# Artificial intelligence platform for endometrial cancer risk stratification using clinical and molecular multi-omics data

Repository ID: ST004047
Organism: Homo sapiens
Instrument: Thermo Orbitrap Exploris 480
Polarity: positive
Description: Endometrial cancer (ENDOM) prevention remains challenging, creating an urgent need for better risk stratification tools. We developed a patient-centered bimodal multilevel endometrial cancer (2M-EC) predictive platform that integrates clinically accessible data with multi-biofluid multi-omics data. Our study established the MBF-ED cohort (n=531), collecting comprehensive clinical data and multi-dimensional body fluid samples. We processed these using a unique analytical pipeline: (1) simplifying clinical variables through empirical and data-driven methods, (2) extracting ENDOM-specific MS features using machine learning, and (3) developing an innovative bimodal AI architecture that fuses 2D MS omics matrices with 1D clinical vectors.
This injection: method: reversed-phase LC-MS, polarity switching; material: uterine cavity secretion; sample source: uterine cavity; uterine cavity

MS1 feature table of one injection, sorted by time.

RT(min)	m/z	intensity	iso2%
0.77	464.641	7.5e5	-
0.77	462.645	7.1e5	-
0.77	504.629	7.0e5	-
0.77	420.660	6.5e5	-
0.77	156.027	6.3e5	-
0.77	520.603	5.9e5	-
0.77	372.738	5.6e5	-
0.77	132.066	5.4e5	-
0.77	351.069	5.3e5	-
0.78	230.096	7.0e6	-
0.78	268.052	5.3e6	-
0.78	258.110	4.8e6	-
0.78	203.114	3.7e6	-
0.78	219.048	3.6e6	-
0.78	355.070	3.1e6	-
0.78	186.106	3.0e6	-
0.78	223.064	2.5e6	-
0.78	851.264	1.8e6	-
0.78	332.095	1.7e6	-
0.78	198.862	1.4e6	-
0.78	388.712	1.3e6	-
0.78	222.998	1.2e6	-
0.78	244.980	1.1e6	-
0.78	192.123	9.1e5	-
0.78	314.085	9.0e5	-
0.78	286.772	8.8e5	-
0.78	406.683	7.9e5	-
0.78	446.670	7.6e5	-
0.78	260.954	7.5e5	-
0.78	156.964	7.3e5	-
0.78	197.090	7.1e5	-
0.78	290.766	6.7e5	-
0.78	386.715	5.7e5	-
0.78	304.743	5.3e5	-
0.79	162.050	6.3e6	-
0.79	371.101	3.8e6	20
0.79	102.055	3.7e6	-
0.79	126.022	3.1e6	-
0.79	205.120	2.5e6	-
0.79	427.095	1.4e6	-
0.79	299.062	1.1e6	-
0.79	81.070	9.9e5	-
0.79	216.030	8.4e5	-
0.79	508.623	7.9e5	-
0.79	222.097	7.7e5	-
0.79	277.104	7.7e5	-
0.79	138.906	7.3e5	-
0.79	814.392	5.9e5	-
0.79	225.043	5.8e5	-
0.79	524.598	5.7e5	-
0.79	263.062	5.3e5	-
0.80	203.139	2.5e6	-
0.80	222.014	1.9e6	-
0.80	106.050	8.1e5	-
0.80	82.014	5.4e5	-
0.80	132.958	5.0e5	-
0.81	206.040	4.0e6	-
0.81	184.058	3.8e6	-
0.81	166.048	1.6e6	-
0.81	1013.317	1.3e6	-
0.82	290.086	1.0e7	-
0.82	204.063	6.4e6	-
0.82	112.051	4.3e6	-
0.82	391.228	2.4e6	-
0.82	266.075	2.3e6	-
0.82	154.084	2.3e6	-
0.82	717.061	2.3e6	-
0.82	181.009	2.1e6	-
0.82	512.237	2.0e6	-
0.82	723.069	1.9e6	-
0.82	118.123	1.9e6	-
0.82	242.019	1.8e6	-
0.82	186.113	1.6e6	-
0.82	194.022	1.4e6	-
0.82	282.049	1.4e6	-
0.82	375.224	1.2e6	-
0.82	189.123	1.2e6	-
0.82	405.209	1.0e6	-
0.82	360.056	1.0e6	-
0.82	369.007	8.8e5	-
0.82	244.093	8.1e5	-
0.82	586.337	7.8e5	-
0.82	283.033	7.3e5	-
0.83	229.155	1.0e7	-
0.83	657.123	9.2e6	12
0.83	130.086	8.6e6	-
0.83	133.032	8.4e6	-
0.83	123.055	7.7e6	-
0.83	123.044	7.4e6	-
0.83	370.052	7.3e6	-
0.83	664.116	7.0e6	-
0.83	306.081	6.9e6	-
0.83	84.081	6.8e6	-
0.83	129.052	6.6e6	-
0.83	169.036	6.2e6	-
0.83	679.105	6.1e6	17
0.83	322.055	5.3e6	-
0.83	175.002	5.1e6	-
0.83	484.117	5.0e6	-
0.83	226.045	4.9e6	-
0.83	147.044	4.4e6	-
0.83	119.049	4.1e6	-
0.83	282.120	4.0e6	-
0.83	262.129	4.0e6	-
0.83	230.187	3.9e6	-
0.83	262.165	3.9e6	-
0.83	104.053	3.9e6	-
0.83	113.035	3.6e6	-
0.83	651.115	3.5e6	-
0.83	173.078	3.5e6	-
0.83	392.034	3.5e6	-
0.83	255.091	3.4e6	-
0.83	362.086	3.2e6	-
0.83	701.087	3.1e6	-
0.83	821.887	3.1e6	-
0.83	198.037	3.1e6	-
0.83	290.135	2.9e6	-
0.83	673.097	2.8e6	-
0.83	686.098	2.5e6	-
0.83	695.078	2.5e6	-
0.83	586.032	2.3e6	-
0.83	361.040	2.3e6	-
0.83	153.041	2.2e6	-
0.83	312.117	2.2e6	-
0.83	284.099	2.1e6	-
0.83	859.843	2.1e6	-
0.83	269.089	2.1e6	-
0.83	102.128	2.1e6	-
0.83	95.049	2.1e6	-
0.83	91.054	2.1e6	-
0.83	538.127	2.0e6	-
0.83	313.052	2.0e6	-
0.83	564.050	1.8e6	-
0.83	174.014	1.8e6	-
0.83	298.570	1.8e6	-
0.83	171.149	1.7e6	-
0.83	327.080	1.6e6	-
0.83	173.985	1.5e6	-
0.83	383.023	1.4e6	-
0.83	276.145	1.4e6	-
0.83	270.959	1.3e6	-
0.83	347.025	1.2e6	-
0.83	384.068	1.2e6	-
0.83	213.000	1.1e6	-
0.83	393.193	1.1e6	-
0.83	246.109	1.1e6	-
0.83	76.039	1.1e6	-
0.83	408.008	1.0e6	-
0.83	191.049	1.0e6	-
0.83	220.019	9.9e5	-
0.83	385.129	9.4e5	-
0.83	128.071	9.3e5	-
0.83	289.041	9.2e5	-
0.83	79.021	9.2e5	-
0.83	739.042	9.1e5	-
0.83	386.026	8.6e5	-
0.83	166.072	8.5e5	-
0.83	346.041	7.8e5	-
0.83	142.026	7.7e5	-
0.83	70.572	7.6e5	-
0.83	276.119	6.3e5	-
0.83	733.032	5.3e5	-
0.83	178.993	5.3e5	-
0.84	843.869	3.7e6	-
0.84	308.082	2.4e6	-
0.84	80.050	1.8e6	-
0.84	344.059	1.4e6	-
0.84	378.133	1.3e6	-
0.84	233.100	1.2e6	-
0.84	215.016	1.2e6	-
0.84	449.077	1.1e6	-
0.84	365.211	9.4e5	-
0.84	134.045	9.2e5	-
0.86	400.115	8.0e5	-
0.86	146.154	5.5e5	-
0.87	149.019	4.7e6	-
0.87	150.977	2.1e6	-
0.87	142.948	1.8e6	-
0.87	164.993	8.4e5	-
0.88	82.537	3.3e6	-
0.88	222.889	5.7e5	-
0.88	116.107	5.7e5	-
0.88	272.795	5.7e5	-
0.88	198.862	5.4e5	-
0.88	164.030	5.0e5	-
0.89	80.948	6.7e6	-
0.89	164.930	4.8e6	-
0.89	231.084	1.0e6	-
0.89	254.824	6.5e5	-
0.90	112.896	6.3e6	-
0.90	196.878	1.3e6	-
0.91	71.029	5.1e6	-
0.91	180.904	3.8e6	-
0.92	82.537	4.3e6	-
0.92	158.964	5.1e5	-
0.95	104.992	2.5e6	-
0.95	196.118	2.0e6	-
0.95	207.051	6.9e5	-
0.97	71.029	5.7e6	-
0.97	184.094	6.8e5	-
0.97	177.061	6.1e5	-
0.98	71.530	7.8e5	-
0.98	90.526	7.2e5	-
0.98	260.929	5.0e5	-
0.99	83.038	5.5e5	-
1.00	82.537	4.1e6	-
1.00	130.050	2.4e6	-
1.00	82.014	1.7e6	-
1.00	100.024	1.2e6	-
1.00	299.009	1.0e6	-
1.00	83.536	7.5e5	-
1.00	216.015	7.1e5	-
1.01	72.028	1.0e6	-
1.02	115.087	6.6e5	-
1.02	202.969	6.4e5	-
1.02	115.070	6.3e5	-
1.02	98.512	5.7e5	-
1.03	268.999	2.0e6	-
1.03	136.940	5.5e5	-
1.04	79.018	4.5e6	-
1.05	98.975	3.9e6	-
1.06	71.029	5.0e6	-
1.08	114.066	9.9e6	-
1.08	133.097	8.4e5	-
1.09	110.071	4.7e6	-
1.09	104.992	4.1e6	-
1.09	84.081	3.3e6	-
1.09	178.059	3.0e6	-
1.09	186.995	1.8e6	-
1.09	169.095	1.6e6	-
1.09	200.041	1.5e6	-
1.09	284.973	9.2e5	-
1.10	176.066	6.0e6	-
1.10	192.040	1.1e6	-
1.10	197.101	6.2e5	-
1.12	126.022	1.8e6	-
1.12	198.037	6.3e5	-
1.13	84.081	3.8e6	-
1.13	119.019	2.1e6	-
1.13	130.050	2.0e6	-
1.13	84.045	1.8e6	-
1.13	161.019	7.3e5	-
1.14	114.066	9.4e6	-
1.14	147.113	4.9e6	-
1.14	124.024	3.2e6	-
1.14	102.128	1.8e6	-
1.14	427.095	7.0e5	-
1.14	236.998	5.2e5	-
1.14	347.025	5.0e5	-
1.15	176.122	1.1e6	-
1.15	154.084	7.0e5	-
1.18	85.029	1.0e6	-
1.19	232.155	3.9e6	-
1.19	84.081	3.5e6	-
1.19	104.992	2.6e6	-
1.19	120.081	2.4e6	-
1.19	230.070	9.2e5	-
1.19	556.138	9.1e5	-
1.19	232.103	9.1e5	-
1.19	248.081	6.7e5	-
1.19	278.573	6.1e5	-
1.19	214.093	5.2e5	-
1.20	169.036	5.8e6	-
1.20	215.016	1.2e6	-
1.20	578.121	6.9e5	-
1.21	246.043	5.6e5	-
1.22	203.150	7.1e5	-
1.22	158.092	5.9e5	-
1.22	213.000	5.3e5	-
1.23	91.054	6.6e5	-
1.23	179.077	5.4e5	-
1.24	218.139	8.7e6	-
1.24	182.081	8.7e6	-
1.24	98.975	8.5e6	-
1.24	165.055	5.8e6	-
1.24	110.071	4.9e6	-
1.24	136.076	4.0e6	-
1.24	204.063	2.4e6	-
1.24	123.044	2.0e6	-
1.24	226.045	1.5e6	-
1.24	147.044	1.0e6	-
1.24	95.049	9.2e5	-
1.24	658.126	8.7e5	-
1.25	88.023	1.4e6	-
1.25	119.049	1.2e6	-
1.25	143.036	1.2e6	-
1.25	318.569	7.8e5	-
1.25	298.570	6.9e5	-
1.25	280.050	5.3e5	-
1.26	651.109	2.2e6	18
1.26	667.078	1.0e6	-
1.26	160.046	9.5e5	-
1.26	170.092	6.7e5	-
1.26	538.127	6.5e5	-
1.28	657.124	3.3e6	-
1.28	484.117	2.1e6	-
1.28	679.105	1.7e6	-
1.28	144.032	1.6e6	-
1.28	184.046	7.5e5	-
1.28	701.086	7.5e5	-
1.28	689.060	6.6e5	-
1.28	137.071	6.2e5	-
1.28	156.978	5.5e5	-
1.28	83.061	5.3e5	-
1.28	125.025	5.1e5	-
1.29	326.057	2.1e6	-
1.29	318.068	2.1e6	-
1.29	308.081	1.5e6	-
1.29	673.090	1.2e6	-
1.29	334.043	8.9e5	-
1.29	695.074	8.8e5	16
1.30	149.060	7.2e5	-
1.30	181.010	5.2e5	-
1.31	210.050	2.8e6	-
1.31	82.537	2.3e6	-
1.31	255.091	1.1e6	-
1.31	248.077	8.1e5	-
1.31	226.024	5.5e5	-
1.32	159.028	6.2e6	-
1.32	124.024	3.1e6	-
1.32	286.036	5.2e5	-
1.33	142.035	9.3e6	-
1.33	98.975	9.3e6	-
1.33	79.018	5.1e6	-
1.33	188.068	2.8e6	-
1.33	103.054	2.1e6	-
1.33	175.002	1.3e6	-
1.33	264.055	1.2e6	-
1.35	70.013	2.4e6	-
1.36	165.051	7.9e5	-
1.40	124.024	3.2e6	-
1.40	652.053	9.2e5	-
1.43	405.009	6.8e5	-
1.44	113.035	2.8e6	-
1.44	70.013	2.6e6	-
1.44	426.991	1.8e6	-
1.44	630.071	1.2e6	-
1.44	327.080	1.0e6	-
1.44	205.056	9.2e5	-
1.44	187.045	8.7e5	-
1.44	203.023	7.9e5	-
1.44	646.036	5.0e5	-
1.45	149.019	1.9e6	-
1.48	104.107	9.3e6	-
1.48	153.041	2.3e6	-
1.48	88.023	1.4e6	-
1.48	221.033	5.1e5	-
1.49	128.071	6.0e5	-
1.49	360.057	5.6e5	-
1.50	370.052	3.3e6	-
1.50	392.034	7.8e5	-
1.52	124.024	2.9e6	-
1.53	267.059	8.0e6	-
1.53	327.067	1.3e6	15
1.53	343.045	1.2e6	-
1.53	289.041	9.0e5	-
1.55	344.059	1.5e6	-
1.55	172.977	5.2e5	-
1.57	98.975	9.1e6	-
1.57	229.155	3.0e6	-
1.57	322.077	7.6e5	-
1.57	455.090	5.8e5	-
1.59	82.537	1.6e6	-
1.60	173.078	7.5e6	9
1.60	132.138	5.8e6	-
1.60	542.068	4.2e6	-
1.60	537.169	3.5e6	-
1.60	332.562	3.5e6	-
1.60	110.071	2.7e6	-
1.60	221.092	2.5e6	-
1.60	524.058	2.4e6	-
1.60	176.038	2.4e6	-
1.60	203.082	2.3e6	-
1.60	428.036	2.1e6	-
1.60	686.098	1.9e6	-
1.60	166.072	1.8e6	-
1.60	262.165	1.7e6	-
1.60	414.235	1.5e6	-
1.60	382.147	1.1e6	-
1.60	247.129	9.7e5	-
1.60	387.220	8.3e5	-
1.60	112.051	8.3e5	-
1.60	215.049	8.0e5	-
1.60	162.058	7.4e5	-
1.60	480.257	7.0e5	-
1.60	611.090	6.6e5	-
1.60	73.791	6.5e5	-
1.60	318.503	6.5e5	-
1.60	108.042	6.3e5	-
1.60	375.224	5.9e5	-
1.60	357.213	5.8e5	-
1.60	385.066	5.7e5	-
1.60	237.047	5.6e5	-
1.60	612.072	5.6e5	-
1.60	187.058	5.2e5	-
1.61	269.088	6.7e6	-
1.61	361.041	2.8e6	-
1.61	80.050	2.3e6	-
1.61	118.123	1.9e6	-
1.61	138.043	1.8e6	-
